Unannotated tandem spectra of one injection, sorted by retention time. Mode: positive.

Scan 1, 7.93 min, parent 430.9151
| m/z | rel. int. |
|---|---|
| 86.0962 | 38 |
| 90.9762 | 29 |
| 130.1304 | 36 |
| 158.9648 | 50 |
| 162.0254 | 23 |
| 174.0228 | 38 |
| 187.1116 | 27 |
| 190.0960 | 23 |
| 209.0551 | 28 |
| 212.9830 | 33 |
| 226.9512 | 100 |
| 227.9688 | 34 |
| 234.8980 | 27 |
| 261.1046 | 23 |
| 261.1303 | 25 |
| 262.9409 | 24 |
| 279.2359 | 26 |
| 301.8941 | 25 |
| 365.1413 | 61 |
| 365.2143 | 31 |
| 411.2875 | 25 |
| 429.3343 | 25 |

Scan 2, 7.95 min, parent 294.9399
| m/z | rel. int. |
|---|---|
| 90.9768 | 100 |
| 95.0840 | 9 |
| 107.0864 | 16 |
| 132.0082 | 12 |
| 158.9634 | 55 |
| 158.9901 | 14 |
| 159.0252 | 19 |
| 172.0977 | 16 |
| 176.0824 | 16 |
| 181.0853 | 17 |
| 181.1227 | 11 |
| 198.9914 | 18 |
| 213.1106 | 17 |
| 226.9507 | 66 |
| 227.0151 | 18 |
| 228.0708 | 14 |
| 233.2674 | 11 |
| 246.0862 | 14 |
| 249.1427 | 14 |
| 249.1992 | 15 |
| 251.1426 | 7 |
| 265.2556 | 10 |

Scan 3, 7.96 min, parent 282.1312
| m/z | rel. int. |
|---|---|
| 94.0612 | 45 |
| 101.0750 | 30 |
| 111.1151 | 43 |
| 134.0997 | 27 |
| 151.0667 | 82 |
| 156.0755 | 39 |
| 171.2173 | 68 |
| 173.1086 | 30 |
| 186.1117 | 59 |
| 200.1334 | 53 |
| 216.9209 | 26 |
| 220.1746 | 34 |
| 223.0989 | 61 |
| 226.1263 | 38 |
| 226.1681 | 32 |
| 239.1433 | 38 |
| 241.7669 | 26 |
| 249.1365 | 25 |
| 254.9124 | 35 |
| 265.1325 | 44 |
| 265.2102 | 35 |
| 282.1288 | 100 |

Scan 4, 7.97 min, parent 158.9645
| m/z | rel. int. |
|---|---|
| 90.9771 | 100 |
| 90.9972 | 10 |
| 102.0907 | 6 |
| 113.0745 | 10 |
| 116.0923 | 6 |
| 141.0894 | 5 |
| 158.9659 | 13 |

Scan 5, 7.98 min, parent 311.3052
| m/z | rel. int. |
|---|---|
| 101.0688 | 74 |
| 125.1326 | 71 |
| 158.9636 | 56 |
| 160.0017 | 75 |
| 174.9520 | 60 |
| 175.0862 | 57 |
| 175.1441 | 79 |
| 177.1310 | 78 |
| 184.9769 | 69 |
| 226.9517 | 60 |
| 239.1489 | 76 |
| 240.1307 | 79 |
| 251.0224 | 25 |
| 254.0997 | 58 |
| 267.2404 | 100 |
| 268.9234 | 54 |
| 270.0951 | 62 |
| 273.0045 | 58 |
| 284.8412 | 15 |
| 289.0138 | 39 |
| 309.2158 | 31 |

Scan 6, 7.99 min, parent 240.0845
| m/z | rel. int. |
|---|---|
| 87.0468 | 31 |
| 89.9363 | 24 |
| 142.1624 | 36 |
| 158.0810 | 30 |
| 161.1000 | 33 |
| 163.0733 | 69 |
| 164.0788 | 25 |
| 172.0529 | 35 |
| 172.0976 | 100 |
| 173.1003 | 71 |
| 178.1113 | 18 |
| 179.0811 | 22 |
| 182.1565 | 46 |
| 184.2043 | 21 |
| 197.1246 | 41 |
| 198.2204 | 58 |
| 200.1227 | 31 |
| 238.1568 | 28 |
| 240.0846 | 96 |

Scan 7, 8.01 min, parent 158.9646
| m/z | rel. int. |
|---|---|
| 89.0731 | 14 |
| 90.9758 | 100 |
| 90.9919 | 24 |
| 91.9786 | 14 |
| 92.0644 | 5 |
| 102.0928 | 19 |
| 114.0896 | 12 |
| 117.0605 | 7 |

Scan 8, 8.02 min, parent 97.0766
| m/z | rel. int. |
|---|---|
| 96.0440 | 18 |
| 97.0751 | 100 |
| 97.1010 | 19 |

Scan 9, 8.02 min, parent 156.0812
| m/z | rel. int. |
|---|---|
| 98.0574 | 9 |
| 114.1129 | 10 |
| 116.0560 | 10 |
| 156.0813 | 100 |

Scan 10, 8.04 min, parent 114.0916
| m/z | rel. int. |
|---|---|
| 75.9277 | 12 |
| 114.0929 | 100 |

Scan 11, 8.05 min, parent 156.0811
| m/z | rel. int. |
|---|---|
| 98.0584 | 15 |
| 114.0961 | 13 |
| 140.1102 | 11 |
| 156.0812 | 100 |

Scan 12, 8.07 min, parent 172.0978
| m/z | rel. int. |
|---|---|
| 85.0770 | 100 |
| 87.0431 | 64 |
| 90.9745 | 68 |
| 113.0576 | 65 |
| 113.0745 | 65 |

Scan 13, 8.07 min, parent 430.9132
| m/z | rel. int. |
|---|---|
| 88.0775 | 18 |
| 90.9755 | 62 |
| 135.0011 | 19 |
| 158.9665 | 43 |
| 161.0950 | 19 |
| 162.9957 | 20 |
| 190.1585 | 19 |
| 206.1670 | 24 |
| 216.9555 | 18 |
| 217.0844 | 21 |
| 226.9523 | 100 |
| 227.0685 | 21 |
| 229.9959 | 19 |
| 230.1135 | 18 |
| 237.1852 | 23 |
| 241.2226 | 18 |
| 249.9713 | 21 |
| 332.0391 | 22 |
| 362.9284 | 18 |
| 365.1340 | 63 |
| 429.2270 | 28 |
| 429.3192 | 31 |

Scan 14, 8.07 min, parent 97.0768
| m/z | rel. int. |
|---|---|
| 96.7799 | 21 |
| 97.0762 | 100 |
| 97.1950 | 19 |

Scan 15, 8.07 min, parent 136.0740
| m/z | rel. int. |
|---|---|
| 94.0667 | 67 |
| 119.0749 | 100 |

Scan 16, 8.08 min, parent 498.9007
| m/z | rel. int. |
|---|---|
| 111.8495 | 35 |
| 120.9885 | 41 |
| 133.0837 | 28 |
| 176.1559 | 26 |
| 184.9742 | 28 |
| 196.0264 | 26 |
| 203.0396 | 30 |
| 226.9546 | 100 |
| 254.1005 | 27 |
| 261.1124 | 59 |
| 267.1576 | 82 |
| 288.1255 | 27 |
| 300.2030 | 28 |
| 355.1690 | 27 |
| 357.1201 | 26 |
| 362.9284 | 43 |
| 365.2969 | 27 |
| 366.1410 | 34 |
| 370.9961 | 28 |
| 430.9318 | 41 |
| 431.1858 | 29 |
| 496.3321 | 36 |

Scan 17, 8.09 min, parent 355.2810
| m/z | rel. int. |
|---|---|
| 80.9489 | 10 |
| 90.9762 | 10 |
| 101.0727 | 10 |
| 129.1046 | 8 |
| 158.9622 | 7 |
| 165.1604 | 8 |
| 181.1999 | 10 |
| 186.1658 | 11 |
| 189.1208 | 8 |
| 202.0851 | 8 |
| 211.2392 | 9 |
| 218.9191 | 10 |
| 237.0198 | 10 |
| 239.0166 | 10 |
| 267.9200 | 8 |
| 287.1543 | 10 |
| 302.0591 | 12 |
| 338.3800 | 8 |
| 353.0771 | 8 |
| 353.2000 | 10 |
| 353.3528 | 28 |
| 355.2820 | 100 |

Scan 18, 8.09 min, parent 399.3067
| m/z | rel. int. |
|---|---|
| 107.9665 | 12 |
| 112.1209 | 13 |
| 129.1024 | 13 |
| 135.0034 | 18 |
| 143.1170 | 12 |
| 152.1263 | 20 |
| 172.1338 | 14 |
| 182.1888 | 12 |
| 190.9022 | 14 |
| 203.0642 | 15 |
| 206.7811 | 16 |
| 226.9492 | 17 |
| 230.9889 | 14 |
| 233.0756 | 14 |
| 237.7642 | 15 |
| 261.1039 | 35 |
| 274.1553 | 13 |
| 291.8089 | 14 |
| 339.3352 | 12 |
| 341.0734 | 15 |
| 397.2969 | 13 |
| 399.3083 | 100 |

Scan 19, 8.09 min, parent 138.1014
| m/z | rel. int. |
|---|---|
| 94.0628 | 27 |
| 95.0605 | 18 |
| 122.0822 | 21 |
| 138.1039 | 100 |

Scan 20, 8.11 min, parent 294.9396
| m/z | rel. int. |
|---|---|
| 90.9760 | 100 |
| 92.0854 | 15 |
| 101.0569 | 16 |
| 109.0996 | 27 |
| 115.0792 | 21 |
| 158.9626 | 61 |
| 159.9742 | 19 |
| 174.0724 | 19 |
| 186.1200 | 26 |
| 198.0807 | 11 |
| 207.1561 | 25 |
| 221.1164 | 18 |
| 226.1021 | 15 |
| 226.9539 | 93 |
| 227.9504 | 12 |
| 249.1458 | 20 |
| 252.1611 | 31 |
| 254.1667 | 19 |
| 264.1264 | 19 |
| 267.9757 | 14 |
| 280.2264 | 21 |
| 293.1647 | 32 |

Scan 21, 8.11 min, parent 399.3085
| m/z | rel. int. |
|---|---|
| 90.9822 | 19 |
| 165.1643 | 17 |
| 194.0773 | 16 |
| 203.0588 | 13 |
| 228.9992 | 15 |
| 261.1107 | 14 |
| 262.1176 | 20 |
| 265.1064 | 15 |
| 284.8180 | 18 |
| 296.3062 | 15 |
| 303.1732 | 15 |
| 311.2998 | 16 |
| 326.1820 | 19 |
| 338.2817 | 25 |
| 343.1811 | 17 |
| 343.2216 | 16 |
| 351.3467 | 20 |
| 384.2401 | 13 |
| 388.7820 | 19 |
| 390.8074 | 20 |
| 397.2977 | 16 |
| 399.3111 | 100 |

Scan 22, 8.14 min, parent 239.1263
| m/z | rel. int. |
|---|---|
| 87.0449 | 25 |
| 99.0798 | 19 |
| 105.0363 | 20 |
| 107.0800 | 19 |
| 117.0948 | 30 |
| 123.1323 | 6 |
| 129.1069 | 28 |
| 158.0860 | 18 |
| 163.0750 | 15 |
| 163.0997 | 21 |
| 164.0711 | 14 |
| 172.0974 | 100 |
| 172.1207 | 24 |
| 173.1020 | 20 |
| 179.0837 | 25 |
| 194.0909 | 17 |
| 195.0782 | 5 |
| 200.0946 | 21 |
| 223.1043 | 25 |
| 224.1270 | 24 |
| 239.1278 | 15 |

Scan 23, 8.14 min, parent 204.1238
| m/z | rel. int. |
|---|---|
| 101.0627 | 42 |
| 130.0846 | 55 |
| 162.9043 | 23 |
| 162.9601 | 32 |
| 163.1226 | 23 |
| 181.9714 | 19 |
| 188.1187 | 23 |
| 204.1239 | 100 |

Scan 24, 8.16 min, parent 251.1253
| m/z | rel. int. |
|---|---|
| 99.9227 | 31 |
| 111.0854 | 28 |
| 113.0660 | 25 |
| 119.0890 | 24 |
| 133.0905 | 31 |
| 165.0965 | 17 |
| 172.0968 | 18 |
| 180.0909 | 25 |
| 184.8930 | 19 |
| 191.1440 | 14 |
| 192.1182 | 26 |
| 193.1171 | 26 |
| 205.9871 | 40 |
| 210.1281 | 20 |
| 231.9145 | 34 |
| 236.1085 | 16 |
| 241.1700 | 32 |
| 251.1241 | 100 |

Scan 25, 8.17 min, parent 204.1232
| m/z | rel. int. |
|---|---|
| 101.0607 | 42 |
| 114.9618 | 17 |
| 116.9744 | 21 |
| 130.0846 | 10 |
| 161.0798 | 17 |
| 161.1101 | 20 |
| 161.9085 | 2 |
| 163.0489 | 12 |
| 176.1057 | 15 |
| 187.0974 | 12 |
| 188.1023 | 18 |
| 204.1205 | 100 |

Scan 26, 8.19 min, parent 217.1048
| m/z | rel. int. |
|---|---|
| 80.9489 | 11 |
| 82.9468 | 3 |
| 90.9772 | 24 |
| 101.0589 | 12 |
| 120.0784 | 9 |
| 133.9246 | 9 |
| 147.9960 | 12 |
| 158.1137 | 12 |
| 160.0169 | 8 |
| 162.0910 | 5 |
| 173.1371 | 4 |
| 174.1091 | 7 |
| 175.0627 | 14 |
| 190.1340 | 12 |
| 200.1174 | 11 |
| 201.1086 | 10 |
| 201.1791 | 14 |
| 215.1206 | 10 |
| 217.1066 | 100 |

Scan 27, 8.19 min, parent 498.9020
| m/z | rel. int. |
|---|---|
| 90.9727 | 34 |
| 117.0885 | 35 |
| 158.9593 | 28 |
| 167.9600 | 35 |
| 216.9236 | 29 |
| 226.8860 | 46 |
| 226.9513 | 81 |
| 227.9654 | 40 |
| 228.1216 | 31 |
| 228.9511 | 59 |
| 261.1107 | 49 |
| 262.1213 | 31 |
| 267.1172 | 34 |
| 267.1574 | 100 |
| 268.0766 | 28 |
| 269.1617 | 29 |
| 271.1158 | 35 |
| 271.9644 | 29 |
| 275.1607 | 31 |
| 296.1351 | 28 |
| 362.9243 | 38 |
| 496.8289 | 29 |

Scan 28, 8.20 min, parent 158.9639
| m/z | rel. int. |
|---|---|
| 90.9759 | 100 |
| 91.0390 | 9 |
| 91.0978 | 8 |
| 91.9804 | 10 |
| 97.0598 | 20 |
| 99.1076 | 8 |
| 108.9874 | 8 |
| 135.9777 | 13 |
| 158.9672 | 11 |

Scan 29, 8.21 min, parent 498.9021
| m/z | rel. int. |
|---|---|
| 90.9759 | 49 |
| 158.9645 | 53 |
| 163.0338 | 40 |
| 179.9762 | 53 |
| 186.1089 | 39 |
| 197.9909 | 46 |
| 226.0839 | 43 |
| 226.9536 | 67 |
| 254.1025 | 50 |
| 261.1160 | 83 |
| 266.1429 | 41 |
| 267.1624 | 100 |
| 268.1113 | 47 |
| 301.2131 | 49 |
| 324.2097 | 40 |
| 362.9300 | 59 |
| 364.9815 | 41 |
| 365.1277 | 62 |
| 430.9051 | 44 |
| 451.3567 | 42 |
| 462.3202 | 45 |
| 463.3382 | 50 |

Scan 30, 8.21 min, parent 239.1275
| m/z | rel. int. |
|---|---|
| 87.0431 | 48 |
| 101.0608 | 43 |
| 105.0325 | 16 |
| 118.0953 | 67 |
| 155.0708 | 26 |
| 158.0840 | 48 |
| 159.0876 | 52 |
| 163.0755 | 100 |
| 164.0873 | 48 |
| 164.0969 | 52 |
| 169.1316 | 36 |
| 172.0959 | 77 |
| 173.1030 | 43 |
| 178.0954 | 48 |
| 183.0486 | 40 |
| 198.2176 | 8 |
| 200.2269 | 48 |
| 217.0229 | 37 |
| 221.1546 | 27 |

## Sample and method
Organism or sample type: Homo sapiens
Acquired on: maXis (Bruker Daltonics maXis series)
Preparation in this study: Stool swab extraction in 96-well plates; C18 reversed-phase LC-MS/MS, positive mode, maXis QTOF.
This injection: material: human stool
Study: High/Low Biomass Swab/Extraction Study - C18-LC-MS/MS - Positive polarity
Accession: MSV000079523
